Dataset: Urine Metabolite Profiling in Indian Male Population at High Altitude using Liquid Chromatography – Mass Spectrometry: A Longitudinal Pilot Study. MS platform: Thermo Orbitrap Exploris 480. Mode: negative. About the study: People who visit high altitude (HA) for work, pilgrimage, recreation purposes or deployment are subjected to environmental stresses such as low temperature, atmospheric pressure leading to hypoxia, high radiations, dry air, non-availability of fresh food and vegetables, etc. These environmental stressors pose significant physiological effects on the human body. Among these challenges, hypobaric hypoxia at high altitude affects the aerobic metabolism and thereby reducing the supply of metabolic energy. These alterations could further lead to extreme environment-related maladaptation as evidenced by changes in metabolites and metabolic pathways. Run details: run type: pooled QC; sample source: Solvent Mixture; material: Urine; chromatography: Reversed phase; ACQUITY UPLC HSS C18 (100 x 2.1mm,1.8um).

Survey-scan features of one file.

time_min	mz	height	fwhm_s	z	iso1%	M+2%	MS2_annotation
0.02	162.8385	2.0e7	2	-	-	-
0.07	162.8385	2.0e7	9	-	-	-
0.39	197.8072	4.9e7	29	-	-	-
0.39	195.8103	3.9e7	29	-	-	-
0.41	199.8042	2.3e7	29	1	2	23
0.64	386.9377	2.7e7	5	1	41	44
0.64	402.9151	2.3e7	5	1	27	22
0.66	272.9578	9.9e7	6	1	23	28
0.66	288.9353	2.3e7	5	1	10	16
0.67	158.9779	4.4e7	6	1	3	15
0.71	260.8724	1.7e7	3	-	-	-
0.71	186.9288	1.6e7	3	-	-	-
0.80	135.0295	1.9e8	5	1	5	1
0.80	124.9911	2.1e7	7	1	3	6
0.80	215.0319	2.0e7	6	1	6	33
0.82	179.0554	1.3e8	5	1	7	1
0.82	149.0450	1.3e8	6	1	6	1
0.82	195.0502	9.1e7	5	1	7	2	C6H12O7 [M-H]-
0.82	165.0398	6.3e7	5	1	5	1	C5H9O6-
0.82	126.0305	3.2e7	3	1	4	-
0.82	377.0840	2.9e7	5	1	16	33
0.82	209.0658	2.6e7	3	1	7	-	C7H13O7-
0.82	155.0457	1.7e7	4	1	6	-	C6H7N2O3-
0.84	191.0187	1.2e8	5	-	-	-	C6H7O7-
0.84	151.0065	5.6e7	4	1	6	4	C4H7O4S-
0.84	119.0346	2.8e7	3	-	-	-	C4H7O4-
0.85	111.0085	4.9e7	3	-	-	-	C5H3O3-
0.87	191.0190	8.1e8	4	-	-	-	C6H7O7-
0.87	173.0085	1.6e8	7	-	-	-	C6H5O6-
0.87	126.0193	1.9e7	5	1	3	-
0.87	154.9981	1.7e7	4	1	9	-
0.88	194.9266	3.2e7	3	-	-	-
0.88	135.0296	1.7e7	7	-	-	-
0.90	175.0241	6.7e7	6	1	6	-	C6H7O6-
0.90	216.9085	3.5e7	7	-	-	-
0.90	124.9911	2.4e7	7	-	-	-
0.92	166.0173	1.0e8	4	1	4	4
0.93	119.0347	2.0e8	9	1	5	1	C4H7O4-
0.93	196.0277	2.6e7	5	1	5	5	C5H10NO5S-
0.97	243.0613	1.4e8	5	1	10	-	Pseudouridine, C9H12N2O6 [M-H]-
0.97	341.0282	4.1e7	5	1	10	-
0.97	254.9806	4.1e7	9	1	7	5	C6H7O9S-
0.97	224.0225	3.5e7	4	1	6	6	C6H10NO6S-
0.97	145.0138	3.3e7	7	1	7	-	C5H5O5-
0.98	174.0401	4.2e7	4	1	7	-
1.00	355.0339	2.2e7	6	1	14	-
1.01	191.0190	1.4e9	4	1	7	2	C6H7O7-
1.01	310.9679	2.6e7	4	1	8	-
1.01	405.0270	2.4e7	5	1	13	-	C18H13O9S-
1.01	129.0190	2.3e7	8	1	7	-	C5H5O4-
1.03	173.0085	5.2e7	6	-	-	-
1.05	359.0466	2.1e7	5	1	14	-
1.06	111.0085	2.5e8	6	-	-	-
1.06	335.0482	1.1e8	5	1	11	-	C10H7N8O6-
1.06	264.9874	5.5e7	7	1	7	5
1.08	167.0204	3.0e8	6	1	5	1	C5H3N4O3-
1.08	112.9853	6.9e7	3	1	2	-
1.08	178.0503	2.1e7	15	-	-	-	C9H8NO3-
1.11	133.0504	3.1e7	7	-	-	-	C5H9O4-
1.13	160.0609	4.2e7	5	1	6	-	C6H11NO4 [M-H]-
1.13	195.0324	2.2e7	5	-	-	-	C6H11O5S-
1.13	231.0977	2.1e7	5	1	10	-
1.14	133.0502	3.5e7	6	1	5	-	C5H9O4-
1.16	310.9678	1.8e7	7	-	-	-
1.18	111.0086	1.5e8	6	1	5	-	C5H3O3-
1.18	405.0269	2.2e7	5	1	13	-	C18H13O9S-
1.19	160.0609	1.8e7	7	-	-	-	C6H11NO4 [M-H]-
1.21	111.0085	1.5e8	8	1	5	-	C5H3O3-
1.21	320.0610	6.9e7	6	1	12	2	C11H14NO10-
1.21	302.0505	4.5e7	6	1	10	2	C11H12NO9-
1.21	418.0279	4.0e7	6	1	13	4
1.22	178.0503	2.9e7	17	-	-	-	C9H8NO3-
1.22	160.0608	1.9e7	3	-	-	-	C6H11NO4 [M-H]-
1.22	205.0345	1.8e7	4	1	9	-
1.24	128.0350	8.4e7	6	-	-	-	C5H6NO3-
1.24	189.0398	3.6e7	6	1	7	-	C7H9O6-
1.24	151.0256	1.9e7	4	1	6	-
1.26	129.0190	1.0e8	3	1	6	-	C5H5O4-
1.27	147.0294	3.8e7	7	-	-	-	Citramalic acid, C5H8O5 [M-H]-
1.27	285.0605	2.1e7	8	1	11	-
1.32	173.0085	2.9e8	10	1	7	1
1.32	129.0190	2.3e8	11	1	6	1	C5H5O4-
1.32	249.0064	2.0e7	5	1	11	5	C8H9O7S-
1.37	246.0431	3.2e7	6	1	10	5	C9H12NO5S-
1.39	222.9909	1.8e8	6	1	8	4	C6H7O7S-
1.39	320.0611	2.2e7	8	1	13	-
1.39	119.0347	1.8e7	11	-	-	-	C4H7O4-
1.40	225.0620	2.9e7	7	1	10	2
1.40	302.0506	1.7e7	8	1	12	-
1.42	381.0481	6.9e7	7	1	15	5	C13H17O11S-
1.42	206.0484	2.9e7	10	1	6	4	C7H12NO4S-
1.42	178.0503	2.7e7	6	1	3	-	C9H8NO3-
1.43	205.0345	7.7e7	6	1	8	2	C7H9O7-
1.43	147.0294	3.8e7	6	1	6	2	Citramalic acid, C5H8O5 [M-H]-
1.45	117.0191	3.8e7	10	1	5	6	C4H5O4-
1.50	204.9804	4.0e7	6	1	7	1	C6H5O6S-
1.52	188.0016	1.5e8	4	1	6	5	C6H6NO4S-
1.52	133.0502	1.9e7	5	1	5	-	C5H9O4-
1.53	161.0449	6.9e7	10	-	-	-	Meglutol, C6H10O5 [M-H]-
1.55	214.0171	1.0e8	5	1	9	5	C8H8NO4S-
1.55	178.0503	2.8e7	11	-	-	-	C9H8NO3-
1.56	192.9804	1.9e8	6	1	5	5	C5H5O6S-
1.56	129.0190	1.9e7	3	-	-	-	C5H5O4-
1.58	263.0220	9.7e7	6	1	9	5	C9H11O7S-
1.58	103.0398	3.0e7	6	1	5	-	C4H7O3-
1.63	232.0275	8.7e7	5	1	10	5	C8H10NO5S-
1.65	260.0223	3.4e8	10	1	9	4	C9H10NO6S-
1.65	493.0572	4.5e7	5	1	20	8
1.65	205.0345	2.7e7	6	-	-	-	2-methylcitrate, C7H10O7 [M-H]-
1.66	521.0520	4.8e7	9	1	19	7	C18H21N2O12S2-
1.66	117.0191	2.5e7	6	-	-	-	C4H5O4-
1.68	129.0190	3.3e7	5	-	-	-	C5H5O4-
1.73	144.0662	6.8e7	6	1	6	-	4-acetamidobutanoate, C6H11NO3 [M-H]-
1.76	188.9856	2.5e8	6	1	6	4	C6H5O5S-
1.76	319.0658	6.2e7	13	1	15	2	C12H15O10-
1.81	215.1028	3.0e8	7	1	10	1	C9H16N2O4 [M-H]-
1.81	205.0345	1.1e8	15	1	8	2	2-methylcitrate, C7H10O7 [M-H]-
1.81	328.0440	3.0e7	4	-	-	-
1.82	178.0503	3.0e7	12	-	-	-	C9H8NO3-
1.82	125.0241	2.6e7	9	1	7	-
1.84	204.9804	2.9e8	6	1	7	5	C6H5O6S-
1.86	181.0360	2.7e7	6	1	9	-
1.89	218.0484	2.5e7	7	1	9	5
1.89	177.0095	2.0e7	8	1	5	6
1.90	182.0452	1.7e8	6	1	8	1
1.90	324.0713	3.3e7	10	1	15	2	C14H14NO8-
1.90	271.0925	2.0e7	10	1	14	-	C11H15N2O6-
1.90	219.0766	1.7e7	7	1	10	-
1.92	298.0413	5.6e7	9	1	10	9	C9H16NO6S2-
1.95	147.0658	3.5e7	8	1	8	1	C6H11O4-
2.00	187.1081	2.3e7	6	1	8	-	C8H15N2O3-
2.02	230.1137	5.3e7	7	1	11	-
2.02	216.0869	3.5e7	7	1	10	-	C9H14NO5-
2.02	129.0190	2.6e7	8	1	6	-	C5H5O4-
2.03	197.0448	3.9e7	11	1	10	1	C9H9O5-
2.07	180.0520	4.1e7	6	1	6	1
2.12	177.0220	1.1e8	7	1	7	5
2.13	220.9752	4.0e7	4	1	8	4	C6H5O7S-
2.13	305.0534	2.3e7	6	1	12	31
2.15	234.9908	1.7e7	5	-	-	-	C7H7O7S-
2.16	489.0801	2.0e7	5	1	22	-
2.20	218.9960	7.6e8	7	1	8	5	C7H7O6S-
2.20	401.0392	6.2e7	5	1	13	4	C13H13N4O9S-
2.21	181.0360	1.6e8	6	1	7	1	C6H5N4O3-
2.21	218.0485	1.1e8	8	1	8	5
2.21	363.0791	1.7e7	5	1	17	-	C12H11N8O6-
2.23	315.0710	2.4e7	7	1	13	-
2.23	215.1029	2.0e7	7	1	11	-	C9H15N2O4-
2.25	508.1300	4.1e7	5	1	21	3
2.26	545.1425	3.1e7	6	1	23	4
2.26	546.0901	2.3e7	7	1	27	5
2.28	191.0012	2.3e7	6	1	7	4
2.30	249.0064	3.5e7	7	1	8	6	C8H9O7S-
2.30	424.0539	2.4e7	12	1	14	4
2.30	263.0220	1.9e7	7	1	9	-
2.30	234.9908	1.7e7	13	1	9	-	C7H7O7S-
2.31	653.1811	5.4e8	10	1	32	8	C28H33N2O16-
2.31	326.0869	5.4e8	12	1	15	2	Acetaminophen glucuronide, C14H17NO8 [M-H]-
2.31	980.2749	2.9e7	9	1	51	16
2.33	117.0554	3.3e7	8	1	5	-	C5H9O3-
2.33	175.0241	2.0e7	6	1	10	-
2.36	191.0554	7.0e7	8	1	7	2	C7H11O6-
2.36	566.1718	3.1e7	6	1	24	6
2.38	175.0242	2.1e7	9	1	9	-
2.53	165.0412	4.7e7	6	1	7	1	C6H5N4O2-
2.53	283.0673	4.3e7	7	1	11	-
2.58	187.0241	2.5e7	9	1	7	1	C7H7O6-
2.58	264.0537	2.3e7	8	1	10	5	C9H14NO6S-
2.61	220.0640	4.8e7	8	1	9	4	C8H14NO4S-
2.61	245.1133	2.1e7	13	-	-	-	C10H17N2O5-
2.61	143.0345	1.9e7	10	1	7	-	C6H7O4-
2.62	188.9856	7.6e7	6	1	6	4	C6H5O5S-
2.62	197.0672	2.7e7	7	1	6	-	C7H9N4O3-
2.72	218.9960	1.8e8	7	1	7	4	C7H7O6S-
2.74	296.0989	2.4e7	8	1	13	-
2.77	381.0118	4.6e7	12	1	14	5	C12H13O12S-
2.80	246.0068	3.2e8	7	1	8	4	C8H8NO6S-
2.80	298.0413	2.4e7	8	1	13	11	C9H16NO6S2-
2.84	165.0411	7.5e7	7	1	7	6	C6H5N4O2-
2.90	220.9752	1.8e7	6	1	7	5	C6H5O7S-
2.92	204.9804	6.9e8	11	1	0	4	C6H5O6S-
2.92	205.9836	4.6e7	11	1	3	5
2.97	359.0540	3.2e7	9	1	14	5	C13H15N2O8S-
2.97	193.0611	2.5e7	7	1	9	-	C9H9N2O3-
2.98	161.0813	1.9e7	8	1	8	-	C7H13O4-
3.03	168.0296	6.6e7	6	1	9	1	N-(2-furoyl)glycine, C7H7NO4 [M-H]-
3.03	365.1338	4.9e7	14	1	18	2
3.03	209.0559	4.1e7	5	1	10	2	C9H9N2O4-
3.09	131.0346	4.9e7	9	1	5	-	C5H7O4-
3.09	197.8072	1.7e7	13	-	-	-
3.11	317.0646	1.7e7	8	1	13	32
3.13	327.0934	2.1e7	8	1	13	-	C12H15N4O7-
3.14	232.9751	1.5e8	7	1	8	4	C7H5O7S-
3.14	178.0503	2.7e7	11	1	1	-	C9H8NO3-
3.16	227.9963	1.8e8	8	1	10	5	C8H6NO5S-
3.18	206.9960	1.3e8	9	1	7	5	C6H7O6S-
3.24	182.0274	6.3e7	5	1	8	4	C8H8NO2S-
3.24	301.0553	3.5e7	12	1	14	2	C12H13O9-
3.26	269.0591	3.7e7	8	1	12	5	C11H13N2O4S-
3.26	178.0503	2.7e7	14	1	1	-	C9H8NO3-
3.26	215.1028	2.2e7	8	1	9	-	C9H15N2O4-
3.34	203.0012	1.8e7	6	1	7	4	C7H7O5S-
3.41	692.0504	2.3e7	12	1	34	10
3.42	230.0119	1.3e9	15	1	8	4
3.42	461.0311	6.7e7	13	1	19	9	C16H17N2O10S2-
3.42	150.0555	3.4e7	14	1	9	-	C8H8NO2-
3.42	309.9685	3.1e7	13	1	10	13	C8H8NO8S2-
3.42	233.0112	1.9e7	13	1	7	-
3.51	188.9855	4.6e7	4	-	-	-	C6H5O5S-
3.53	746.1262	2.6e7	6	1	29	8
3.54	178.0502	2.3e7	9	-	-	-	C9H8NO3-
3.54	284.0876	1.9e7	6	1	9	-
3.61	188.9855	2.4e8	6	-	-	-	C6H5O5S-
3.61	274.0015	3.6e7	15	1	9	5
3.64	411.1074	2.3e7	5	1	12	4	C15H19N6O6S-
3.66	249.0618	1.8e7	6	1	10	-
3.68	225.0871	4.3e7	6	1	10	-
3.69	218.9959	1.4e8	12	1	8	5	C7H7O6S-
3.69	253.0819	3.7e7	6	1	13	-	C11H13N2O5-
3.71	188.9855	3.5e8	14	1	6	4	C6H5O5S-
3.73	214.0712	1.9e7	6	1	11	-	C9H12NO5-
3.73	232.0816	1.7e7	6	1	10	5	C9H14NO6-
3.74	218.1025	6.9e7	5	1	10	-
3.76	315.0709	2.5e7	7	1	13	-	C13H15O9-
3.78	279.0975	1.3e8	6	1	14	1	C13H15N2O5-
3.78	559.2022	2.4e7	4	1	28	5	C26H31N4O10-
3.79	195.0515	3.8e7	3	1	9	-
3.81	195.0515	3.1e7	6	1	10	-
3.83	343.0655	4.6e7	7	1	15	2
3.84	204.9803	6.5e7	6	1	7	5	C6H5O6S-
3.86	100.0038	4.0e7	3	1	6	-	C3H2NO3-
3.89	194.0450	3.3e8	6	1	10	1
3.89	421.1697	2.5e7	6	1	17	3	C18H29O11-
3.89	620.2436	2.4e7	4	1	36	6
3.93	551.1497	2.2e7	4	1	25	4
3.94	356.0972	1.7e8	5	1	17	2	C15H18NO9-
3.94	713.2020	3.4e7	4	1	32	8	C30H37N2O18-
3.96	178.0502	2.1e7	13	1	3	-	C9H8NO3-
3.97	216.9803	1.8e8	8	1	8	4
3.97	285.1444	3.6e7	5	1	14	-	C13H21N2O5-
4.01	349.0154	2.4e7	5	1	11	9	C11H13N2O7S2-
4.02	373.1124	6.4e7	4	1	19	2	C16H21O10-
4.02	238.9679	2.6e7	5	1	7	10	C6H7O6S2-
4.02	274.0380	2.0e7	5	1	10	5	C10H12NO6S-
4.04	249.0064	9.2e7	4	1	9	4	C8H9O7S-
4.07	233.0115	1.0e8	5	1	8	4	C8H9O6S-
4.07	310.1144	7.3e7	4	1	14	-
4.07	227.1028	2.3e7	7	1	12	-
4.09	261.0063	4.4e7	6	1	9	4
4.09	307.0480	2.3e7	4	1	11	-	C11H15O8S-
4.11	357.0811	2.6e8	5	1	17	2
4.11	303.0709	1.0e8	6	1	13	2	C12H15O9-
4.11	715.1700	4.1e7	4	1	29	7	C30H35O20-
4.12	189.0761	5.6e7	4	1	8	-	C8H13O5-
4.12	277.0375	2.9e7	4	1	12	4	C10H13O7S-
4.12	740.1877	2.5e7	4	1	36	-
4.14	382.0987	1.1e8	4	1	14	2
4.14	187.0605	3.4e7	5	1	9	-
4.14	158.0816	2.5e7	5	1	8	-	C7H12NO3-
4.14	178.0502	2.2e7	9	-	-	-	C9H8NO3-
4.17	227.9963	9.1e7	5	1	9	5	C8H6NO5S-
4.19	260.0223	3.6e8	5	1	10	4	C9H10NO6S-
4.19	145.0501	6.3e7	4	1	8	-	C6H9O4-
4.19	156.0660	2.7e7	4	1	7	-	C7H10NO3-
4.19	231.0864	2.4e7	5	1	11	-
4.21	217.1072	1.9e7	9	1	11	-
4.22	246.9907	3.4e8	6	1	9	4	C8H7O7S-
4.22	262.9855	1.5e8	5	1	9	4	C8H7O8S-
4.22	277.0012	3.3e7	6	1	10	5
4.22	371.0967	2.2e7	5	1	16	3
4.22	156.0661	1.7e7	5	1	11	-	C7H10NO3-
4.24	389.0974	8.6e7	5	1	19	2	C18H17N2O8-
4.26	194.0451	2.2e8	5	1	10	1	C9H8NO4-
4.26	278.0692	2.1e8	5	1	10	4	C10H16NO6S-
4.26	150.0555	2.6e7	4	1	11	-
4.26	299.0331	1.6e7	5	1	10	-
4.27	375.1280	3.1e7	5	1	20	-	C16H23O10-
4.27	178.0502	2.1e7	9	-	-	-	C9H8NO3-
4.31	195.0515	1.8e8	4	1	9	-
4.31	369.0494	3.8e7	5	1	14	-
4.31	211.0603	2.7e7	4	1	11	-
4.31	253.1183	2.6e7	5	1	15	-	C12H17N2O4-
4.31	391.1104	2.6e7	3	-	-	-
4.32	242.0119	2.3e7	4	1	9	4	C9H8NO5S-
4.37	172.9907	1.0e9	8	1	7	4	C6H6O4S [M-H]-
4.37	158.0816	2.4e7	5	1	9	-	C7H12NO3-
4.37	476.1323	1.9e7	5	1	17	-
4.37	302.1345	1.9e7	6	1	14	-	C12H20N3O6-
4.39	246.9907	1.3e8	5	1	10	5	vanillic acid sulfateacid lactone, C8H8O7S [M-H]-
4.41	343.0655	8.0e7	5	1	16	2
4.41	307.1022	5.0e7	4	1	14	2	C12H19O9-
4.42	282.0463	8.9e7	5	1	9	8	C9H16NO5S2-
4.42	324.0712	7.7e7	4	1	13	2	C14H14NO8-
4.42	456.0443	3.8e7	6	1	17	11
4.42	227.1028	1.8e7	4	1	9	-
4.44	181.0499	3.9e7	5	1	10	-
4.46	232.9751	3.0e7	9	1	8	5	C7H5O7S-
4.46	283.1287	2.2e7	6	1	15	4
4.46	544.0600	2.0e7	4	1	19	14
4.47	261.0063	4.7e8	6	1	9	5
4.47	157.0500	1.0e8	5	1	8	-	C7H9O4-
4.47	523.0199	2.8e7	5	1	17	8	C18H19O14S2-
4.47	339.0640	1.9e7	5	-	-	-
4.47	158.0816	1.7e7	6	-	-	-	C7H12NO3-
4.49	174.9865	1.9e7	10	-	-	-
4.49	873.3433	1.6e7	5	1	37	12
4.51	230.9959	1.2e8	5	1	8	4	C8H7O6S-
4.51	274.0379	7.5e7	7	1	10	4	C10H12NO6S-
4.51	246.0067	4.1e7	5	1	9	5	C8H8NO6S-
4.51	242.0118	3.2e7	6	1	8	4	C9H8NO5S-
4.51	189.0761	1.7e7	5	-	-	-
4.53	229.1184	3.5e7	5	1	11	-	C10H17N2O4-
4.54	216.9803	4.1e7	6	1	10	5
4.54	181.0498	3.8e7	3	1	16	-
4.54	259.1288	3.0e7	4	1	11	-	C11H19N2O5-
4.56	324.0712	8.8e7	5	1	15	-	C14H14NO8-
4.56	224.0555	6.9e7	5	1	11	-	C10H10NO5-
4.56	231.9911	2.8e7	6	1	5	4
4.58	370.0763	4.0e7	4	1	18	15	C15H16NO10-
4.58	561.1372	2.0e7	5	1	32	-
4.58	305.0323	1.6e7	6	1	12	-
4.59	299.1236	6.1e8	4	1	14	1	C13H19N2O6-
4.59	599.2547	4.1e7	4	1	27	-	C26H39N4O12-
4.59	187.0604	3.6e7	4	1	9	-	C8H11O5-
4.59	143.0709	2.8e7	4	1	7	-	C7H11O3-
4.59	473.1215	2.4e7	5	1	20	-
4.61	227.9962	2.5e7	7	1	8	5	C8H6NO5S-
4.61	178.0502	2.3e7	7	-	-	-	C9H8NO3-
4.61	354.0815	2.1e7	4	1	17	-	C15H16NO9-
4.63	270.0067	2.1e7	5	1	9	-	C10H8NO6S-
4.64	285.1444	8.7e7	4	1	15	-	C13H21N2O5-
4.64	222.0762	2.2e7	4	1	11	-
4.66	218.9960	4.9e8	10	1	7	4	C7H7O6S-
4.66	357.0812	2.7e7	5	1	17	-
4.66	249.0064	1.9e7	6	1	11	5	C8H9O7S-
4.71	230.9959	3.2e7	6	1	8	-
4.71	204.0294	2.5e7	5	1	12	-	C10H6NO4-
4.71	256.1180	2.2e7	5	-	-	-
4.73	748.1556	2.8e7	4	1	37	8
4.73	228.0868	1.9e7	4	-	-	-
4.74	261.0063	1.5e8	6	1	10	4
4.74	230.0119	1.2e8	5	1	10	5	C8H8NO5S-
4.76	181.0499	3.6e7	4	1	10	-
4.76	137.0604	2.2e7	4	1	7	-
4.78	119.0169	2.3e7	4	-	-	-
4.78	291.0168	2.2e7	5	1	9	-
4.79	248.0587	8.3e8	5	1	10	5	C9H14NO5S-
4.79	128.0349	6.6e7	5	1	6	-	C5H6NO3-
4.79	162.0224	5.2e7	5	1	4	5
4.81	577.2162	2.2e7	4	1	28	-
4.83	328.1501	5.2e7	5	1	15	-	C14H22N3O6-
4.84	175.0605	2.3e8	5	1	8	1	2-Isopropylmalic acid, C7H12O5 [M-H]-
4.84	319.1022	1.7e8	4	1	14	2	C13H19O9-
4.84	338.0868	4.1e7	5	1	17	-	C15H16NO8-
4.86	153.0188	6.5e7	6	1	8	-
4.87	299.1236	3.2e7	5	1	13	-	C13H19N2O6-
4.87	242.0482	2.6e7	5	1	11	6
4.87	371.0967	2.0e7	5	1	19	-
4.89	258.9907	1.2e8	5	1	10	4	C9H7O7S-
4.89	285.1444	9.9e7	4	1	14	2	C13H21N2O5-
4.89	411.1253	7.1e7	4	1	18	-
4.91	723.2022	3.2e7	4	1	36	-
4.91	571.0674	2.6e7	4	1	23	-
4.92	182.0274	2.1e8	4	1	9	4	C8H8NO2S-
4.92	311.0694	2.0e8	4	1	14	4
4.92	623.1461	1.2e8	4	1	31	7
4.92	269.0655	1.8e7	6	1	15	-
4.94	203.0011	2.8e8	8	1	7	4	C7H7O5S-
4.94	369.0810	7.7e7	4	1	19	2
4.94	515.0777	7.1e7	4	1	22	8
4.94	681.1579	4.1e7	3	-	-	-
4.94	326.0868	2.0e7	5	1	17	-
4.96	305.0324	8.7e7	6	1	11	5
4.99	230.9959	1.2e8	6	1	9	5	C8H7O6S-
4.99	188.0345	9.1e7	5	1	10	-	C10H6NO3-
4.99	144.0450	4.6e7	5	1	6	-
5.01	247.0271	1.3e8	5	1	8	-	C9H11O6S-
5.01	293.0147	1.8e7	5	-	-	-
5.01	303.1437	1.8e7	5	1	18	-
5.01	221.9624	1.7e7	4	-	-	-
5.01	252.0866	1.7e7	5	-	-	-
5.02	134.0607	1.5e8	7	1	9	-
5.02	357.1076	5.1e7	5	1	20	-	C18H17N2O6-
5.02	243.0322	4.6e7	4	1	16	4
5.02	347.0968	2.7e7	5	-	-	-
5.04	178.0502	2.3e9	6	1	10	1	C9H8NO3-
5.04	275.9994	7.3e7	5	1	10	7	C9H10NO5S2-
5.04	379.0324	6.7e7	7	1	14	4	C13H15O11S-
5.04	375.1280	3.2e7	7	1	20	-
5.06	212.0014	3.4e9	8	1	9	4	C8H6NO4S-
5.06	261.0063	2.5e8	5	1	10	4
5.06	233.0115	5.2e7	5	1	7	-	C8H9O6S-
5.06	588.1369	2.4e7	5	1	24	-
5.06	301.1280	1.8e7	6	-	-	-
5.07	213.0010	2.4e7	7	-	-	-
5.09	330.0276	8.7e7	5	1	15	4	C12H12NO8S-
5.09	287.0219	4.3e7	6	1	17	-	C11H11O7S-
5.11	258.9907	5.5e7	5	1	7	4	C9H7O7S-
5.11	333.1178	4.7e7	5	1	16	-	C14H21O9-
5.11	546.1265	3.5e7	4	1	24	-
